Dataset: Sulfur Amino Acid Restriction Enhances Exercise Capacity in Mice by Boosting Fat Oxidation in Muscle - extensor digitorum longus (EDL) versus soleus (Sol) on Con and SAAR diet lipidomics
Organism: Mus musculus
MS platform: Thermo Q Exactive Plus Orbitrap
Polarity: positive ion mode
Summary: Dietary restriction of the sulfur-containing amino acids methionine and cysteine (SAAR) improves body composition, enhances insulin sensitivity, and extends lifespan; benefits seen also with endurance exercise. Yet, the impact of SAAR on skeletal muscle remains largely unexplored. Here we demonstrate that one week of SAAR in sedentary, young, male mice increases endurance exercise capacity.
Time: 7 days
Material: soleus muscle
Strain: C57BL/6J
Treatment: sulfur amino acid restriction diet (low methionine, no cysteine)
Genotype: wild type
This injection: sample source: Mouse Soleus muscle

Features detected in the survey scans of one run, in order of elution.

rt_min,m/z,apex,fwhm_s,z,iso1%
7.25,607.352,3.7e5,14,-,-
7.25,498.306,3.7e5,14,-,-
7.25,327.216,3.5e5,19,-,-
7.27,307.226,2.3e6,21,1,23
7.27,313.216,2.3e6,14,1,24
7.27,253.179,2.2e6,11,-,-
7.27,272.294,6.7e5,19,-,-
7.27,356.221,6.1e5,7,-,-
7.27,411.273,5.8e5,33,-,-
7.27,498.378,5.7e5,64,-,-
7.27,434.310,5.5e5,26,-,-
7.27,357.203,4.6e5,47,-,-
7.27,393.262,4.6e5,42,-,-
7.27,384.252,4.5e5,6,-,-
7.27,425.289,4.2e5,24,-,-
7.27,556.347,3.8e5,38,-,-
7.27,570.399,3.6e5,39,-,-
7.29,269.164,1.5e6,8,-,-
7.29,848.629,7.3e5,10,-,-
7.29,512.358,5.8e5,60,-,-
7.29,406.279,5.7e5,32,-,-
7.29,526.373,5.1e5,60,-,-
7.29,424.305,5.1e5,26,-,-
7.29,352.284,4.7e5,18,-,-
7.29,390.284,3.8e5,8,-,-
7.29,572.415,3.5e5,53,-,-
7.32,293.247,3.4e6,17,1,19
7.32,281.189,1.2e6,11,-,-
7.32,504.353,7.8e5,56,-,-
7.32,332.243,7.8e5,26,-,-
7.32,420.310,7.4e5,10,-,-
7.32,325.179,6.6e5,10,-,-
7.32,514.394,5.4e5,8,-,-
7.32,423.214,5.1e5,13,-,-
7.32,558.400,4.8e5,63,-,-
7.32,411.310,4.7e5,53,-,-
7.32,586.394,4.4e5,43,-,-
7.32,510.378,4.3e5,40,-,-
7.32,466.389,4.2e5,8,-,-
7.32,600.410,4.2e5,51,-,-
